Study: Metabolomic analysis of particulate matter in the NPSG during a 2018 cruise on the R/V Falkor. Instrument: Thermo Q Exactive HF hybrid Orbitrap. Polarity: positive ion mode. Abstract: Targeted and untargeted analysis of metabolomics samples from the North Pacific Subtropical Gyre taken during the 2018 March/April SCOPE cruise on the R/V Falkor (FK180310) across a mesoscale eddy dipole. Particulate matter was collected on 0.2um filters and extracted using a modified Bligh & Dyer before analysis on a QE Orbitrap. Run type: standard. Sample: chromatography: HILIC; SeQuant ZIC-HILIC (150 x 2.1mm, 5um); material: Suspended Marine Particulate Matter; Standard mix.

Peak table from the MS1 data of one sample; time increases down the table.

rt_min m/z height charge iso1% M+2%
19.11 123.964 7.8e4 - - -
19.11 112.087 7.6e4 - - -
19.11 143.081 7.2e4 - - -
19.11 105.954 6.7e4 - - -
19.11 128.082 6.7e4 - - -
19.11 228.069 5.6e4 - - -
19.11 129.066 4.9e4 - - -
19.11 270.279 4.6e4 - - -
19.11 104.082 4.6e4 - - -
19.11 118.986 4.5e4 - - -
19.11 138.066 4.0e4 - - -
19.11 177.091 3.7e4 - - -
19.11 105.034 3.6e4 - - -
19.11 139.087 3.6e4 - - -
19.11 99.092 3.4e4 - - -
19.11 269.175 3.4e4 - - -
19.11 137.060 3.3e4 - - -
19.11 83.050 3.2e4 - - -
19.11 225.149 2.9e4 - - -
19.11 191.107 2.8e4 - - -
19.11 171.959 2.8e4 - - -
19.11 147.117 2.7e4 - - -
19.11 290.196 2.7e4 - - -
19.17 173.117 3.7e4 - - -
19.17 241.155 3.3e4 - - -
19.17 216.096 3.3e4 - - -
19.17 143.154 2.9e4 - - -
19.17 207.138 2.7e4 - - -
19.19 95.050 1.1e5 - - -
19.19 136.996 2.9e4 - - -
19.19 191.957 2.9e4 - - -
19.20 220.118 2.9e4 - - -
19.22 135.067 2.7e4 - - -
19.22 107.050 2.7e4 - - -
19.24 241.107 3.4e4 - - -
19.25 120.033 7.8e4 - - -
19.25 397.972 2.7e4 - - -
19.27 234.185 3.2e4 - - -
19.27 290.196 3.0e4 - - -
19.27 165.127 2.8e4 - - -
19.28 113.096 3.5e4 - - -
19.28 142.048 3.5e4 - - -
19.28 144.031 2.9e4 - - -
19.28 144.138 2.6e4 - - -
19.30 307.956 3.3e4 - - -
19.30 523.896 3.0e4 - - -
19.30 232.984 2.9e4 - - -
19.31 142.123 3.7e4 - - -
19.31 185.154 3.6e4 - - -
19.31 243.207 3.0e4 - - -
19.31 169.134 3.0e4 - - -
19.31 222.170 2.7e4 - - -
19.33 85.065 3.2e4 - - -
19.33 153.077 2.7e4 - - -
19.34 320.170 3.1e4 - - -
19.36 85.051 3.1e4 - - -
19.36 96.056 2.8e4 - - -
19.37 172.097 3.4e4 - - -
19.37 138.066 3.0e4 - - -
19.37 123.111 2.7e4 - - -
19.39 112.086 3.7e4 - - -
19.39 114.055 3.5e4 - - -
19.40 95.546 3.8e4 - - -
19.40 159.030 3.5e4 - - -
19.40 107.050 2.7e4 - - -
19.40 228.123 2.6e4 - - -
19.42 143.081 2.9e4 - - -
19.42 136.112 2.8e4 - - -
19.42 151.097 2.7e4 - - -
19.42 98.069 2.7e4 - - -
19.42 126.091 2.6e4 - - -
19.45 105.034 2.6e4 - - -
19.47 73.065 3.3e4 - - -
19.47 139.087 2.8e4 - - -
19.48 215.972 3.5e4 - - -
19.50 102.029 3.0e4 - - -
19.53 95.050 1.1e5 - - -
19.54 216.969 3.4e4 - - -
19.54 233.980 2.8e4 - - -
19.56 122.969 3.3e4 - - -
19.56 105.066 3.1e4 - - -
19.57 117.989 3.3e4 - - -
19.57 258.134 3.3e4 - - -
19.59 163.112 3.1e4 - - -
19.59 152.107 2.9e4 - - -
19.60 141.139 2.7e4 - - -
19.60 136.000 2.7e4 - - -
19.62 143.040 4.4e4 - - -
19.62 132.066 3.6e4 - - -
19.62 128.107 3.5e4 - - -
19.62 285.029 3.2e4 - - -
19.63 245.969 2.8e4 - - -
19.63 159.030 2.8e4 - - -
19.63 212.128 2.7e4 - - -
19.68 95.050 9.8e4 - - -
19.68 103.087 8.5e4 - - -
19.68 137.056 3.0e4 - - -
19.68 281.267 2.8e4 - - -
19.68 241.107 2.8e4 - - -
19.68 172.097 2.6e4 - - -
19.71 122.970 4.3e4 - - -
19.71 284.295 3.1e4 - - -
19.73 95.049 1.1e5 - - -
19.73 219.047 2.9e4 - - -
19.74 165.113 3.0e4 - - -
19.74 102.029 3.0e4 - - -
19.74 243.207 2.6e4 - - -
19.76 238.951 6.8e4 - - -
19.76 304.960 3.2e4 - - -
19.76 152.107 2.9e4 - - -
19.76 523.896 2.6e4 - - -
19.77 244.154 3.3e4 - - -
19.77 136.112 3.2e4 - - -
19.77 99.092 2.9e4 - - -
19.79 73.065 3.1e4 - - -
19.80 309.041 3.3e4 - - -
19.80 187.144 3.0e4 - - -
19.80 240.986 2.9e4 - - -
19.80 216.095 2.8e4 - - -
19.80 143.082 2.7e4 - - -
19.82 104.082 2.8e4 - - -
19.83 270.279 3.2e4 - - -
19.85 200.005 2.9e4 - - -
19.86 151.097 3.2e4 - - -
19.86 241.107 2.9e4 - - -
19.88 95.546 4.4e4 - - -
19.88 169.134 3.1e4 - - -
19.88 83.050 2.9e4 - - -
19.88 157.122 2.7e4 - - -
19.91 132.066 3.1e4 - - -
19.91 153.127 2.8e4 - - -
19.93 237.954 6.7e4 - - -
19.93 220.990 3.6e4 - - -
19.93 105.034 2.9e4 - - -
19.94 368.897 6.2e4 - - -
19.94 218.955 5.9e4 - - -
19.94 122.970 5.2e4 - - -
19.94 165.012 4.3e4 - - -
19.94 336.326 3.2e4 - - -
19.94 172.153 2.8e4 - - -
19.94 145.934 2.6e4 - - -
19.96 98.991 7.7e4 - - -
19.96 369.898 3.3e4 - - -
19.96 138.066 2.9e4 - - -
19.96 98.097 2.9e4 - - -
19.96 119.126 2.9e4 - - -
19.96 114.055 2.9e4 - - -
19.97 222.953 9.4e4 - - -
19.97 163.033 9.2e4 - - -
19.97 303.959 6.7e4 - - -
19.97 260.912 5.1e4 - - -
19.97 245.935 4.6e4 - - -
19.97 121.065 3.2e4 - - -
19.97 123.010 3.1e4 - - -
19.99 302.925 1.1e5 - - -
19.99 180.960 3.8e4 - - -
19.99 178.123 3.0e4 - - -
19.99 278.212 3.0e4 - - -
20.00 152.047 5.4e4 - - -
20.00 202.922 3.4e4 - - -
20.05 219.989 1.2e5 - - -
20.05 272.970 1.2e5 - - -
20.05 137.984 8.9e4 - - -
20.05 221.987 3.8e4 - - -
20.05 370.894 3.6e4 - - -
20.05 224.987 3.4e4 - - -
20.05 364.233 3.0e4 - - -
20.05 318.902 3.0e4 - - -
20.05 165.113 2.8e4 - - -
20.06 284.927 1.1e5 - - -
20.06 304.922 5.4e4 - - -
20.06 328.904 4.8e4 - - -
20.06 292.908 4.5e4 - - -
20.06 246.932 4.3e4 - - -
20.06 288.924 3.7e4 - - -
20.06 301.164 2.9e4 - - -
20.06 90.055 2.6e4 - - -
20.08 162.929 5.9e4 - - -
20.08 188.942 4.0e4 - - -
20.09 165.127 3.2e4 - - -
20.09 274.165 3.0e4 - - -
20.09 137.056 2.8e4 - - -
20.09 284.295 2.6e4 - - -
20.11 226.936 9.4e4 - - -
20.11 350.899 4.3e4 - - -
20.12 178.963 1.2e5 - - -
20.12 144.031 3.6e4 - - -
20.12 285.928 3.0e4 - - -
20.12 123.111 2.9e4 - - -
20.12 177.091 2.9e4 - - -
20.12 200.005 2.8e4 - - -
20.12 285.170 2.7e4 - - -
20.12 173.117 2.7e4 - - -
20.14 196.973 5.6e4 - - -
20.14 140.017 3.4e4 - - -
20.14 180.102 3.1e4 - - -
20.14 100.087 3.1e4 - - -
20.14 219.047 3.0e4 - - -
20.14 181.994 2.9e4 - - -
20.14 253.180 2.7e4 - - -
